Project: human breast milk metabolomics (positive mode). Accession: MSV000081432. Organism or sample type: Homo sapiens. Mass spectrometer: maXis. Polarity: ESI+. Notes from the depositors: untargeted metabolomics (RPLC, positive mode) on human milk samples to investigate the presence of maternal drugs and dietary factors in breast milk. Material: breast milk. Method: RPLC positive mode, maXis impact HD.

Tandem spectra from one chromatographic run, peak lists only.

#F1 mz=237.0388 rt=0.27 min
84.961(100.0),
88.953(16.3),
98.961(13.8),
124.938(18.5),
128.931(14.4),
142.949(25.0),
144.949(14.5),
153.985(16.3),
160.962(33.2),
170.945(24.0),
178.974(33.3),
180.970(25.0),
188.962(14.4),
196.981(19.6),
198.943(37.8),
199.943(21.2),
200.938(14.7),
206.968(17.2),
207.970(15.6),
216.949(30.7),
218.951(15.0),
234.960(64.9)

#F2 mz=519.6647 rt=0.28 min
98.975(9.2),
126.056(26.3),
138.056(78.3),
139.059(8.6),
144.065(12.2),
158.997(28.2),
168.067(47.5),
170.998(10.6),
177.009(15.1),
185.016(12.1),
186.077(28.3),
189.006(10.7),
201.008(17.3),
203.029(8.2),
204.087(14.7),
219.018(17.4),
231.015(7.5),
237.031(9.5),
261.030(35.9),
279.040(100.0),
280.043(18.1),
321.051(19.2)

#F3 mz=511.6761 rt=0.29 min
96.043(10.1),
98.060(7.3),
138.056(23.7),
139.055(8.0),
143.021(8.9),
144.066(8.6),
167.038(7.3),
168.065(13.0),
185.027(13.9),
185.047(7.7),
203.048(14.2),
204.086(28.0),
209.052(9.0),
228.040(7.2),
245.048(9.5),
273.095(7.6),
305.074(10.0),
306.744(8.4),
365.106(100.0),
366.108(28.5),
388.130(7.6),
392.104(8.4)

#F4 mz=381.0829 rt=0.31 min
228.031(5.5),
241.051(4.9),
369.446(2.7),
381.082(100.0)

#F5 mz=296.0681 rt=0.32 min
86.099(8.2),
87.101(7.5),
104.108(100.0),
105.109(12.9),
106.112(7.9),
157.039(5.0),
165.094(5.4),
184.071(11.0),
193.118(6.3),
203.049(5.8)

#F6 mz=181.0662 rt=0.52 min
63.889(4.5),
88.979(8.1),
93.058(6.7),
94.065(49.2),
95.065(9.0),
98.959(4.1),
106.067(30.0),
110.061(5.0),
122.061(36.9),
123.063(9.2),
124.047(4.5),
138.030(4.6),
147.062(4.6),
148.040(6.3),
150.056(100.0),
151.058(13.2),
167.044(6.7),
168.066(5.0)

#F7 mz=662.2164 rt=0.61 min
168.073(9.4),
186.072(7.2),
188.055(60.7),
194.050(7.0),
204.092(7.7),
206.056(7.7),
230.991(6.7),
237.116(11.2),
272.064(7.4),
274.957(7.2),
320.097(100.0),
321.059(7.0),
321.098(24.0),
358.200(7.4),
365.107(43.9),
367.108(11.0),
375.977(6.9),
418.976(7.0),
433.024(8.1),
439.955(7.1),
443.934(8.4),
495.195(8.4)

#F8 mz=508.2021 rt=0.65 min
85.027(5.3),
103.055(6.5),
118.062(5.7),
120.081(100.0),
121.083(12.8),
131.052(7.6),
136.047(4.3),
145.049(9.9),
148.069(4.3),
149.060(6.5),
163.062(8.2),
166.087(67.6),
167.089(8.4),
261.027(5.6),
279.037(4.6),
281.039(5.3),
344.990(5.9),
365.104(19.4)

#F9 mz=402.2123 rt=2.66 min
82.074(4.4),
85.083(4.9),
101.026(6.4),
102.094(7.4),
110.094(6.3),
123.116(26.6),
124.122(5.1),
145.050(34.3),
202.108(100.0),
203.111(9.4),
228.124(8.2),
402.212(9.6)

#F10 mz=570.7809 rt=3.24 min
104.054(14.5),
110.073(79.2),
111.073(14.8),
129.103(25.8),
153.104(41.4),
156.078(100.0),
157.082(12.4),
171.114(10.7),
181.131(17.9),
183.149(23.0),
189.067(11.1),
197.132(12.8),
201.108(24.3),
211.145(33.5),
229.100(14.7),
237.133(12.3),
240.133(27.4),
280.168(32.4),
286.123(13.0),
298.174(22.9),
355.201(12.8),
371.229(30.6)

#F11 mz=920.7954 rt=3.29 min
119.994(49.0),
157.131(40.4),
175.115(39.7),
185.132(47.0),
214.074(39.1),
264.086(48.3),
297.134(40.4),
319.172(100.0),
371.250(46.4),
477.189(41.7),
503.236(78.1),
503.735(66.9),
504.232(68.2),
586.368(39.1),
590.925(41.1),
608.425(44.4),
658.914(39.7),
673.725(43.7),
684.997(45.7),
687.293(39.1),
778.380(49.7),
808.373(45.7)

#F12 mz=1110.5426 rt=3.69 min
45.935(7.9),
168.065(8.2),
175.079(6.4),
183.151(15.8),
184.152(11.5),
187.112(6.5),
189.122(11.0),
191.114(6.5),
211.147(31.5),
219.106(9.5),
224.074(8.8),
286.176(100.0),
287.178(15.5),
349.158(8.4),
385.246(7.0),
810.813(6.2),
850.171(6.4),
939.456(7.4),
981.463(7.2),
981.699(6.5),
1014.214(6.5),
1014.967(6.5)
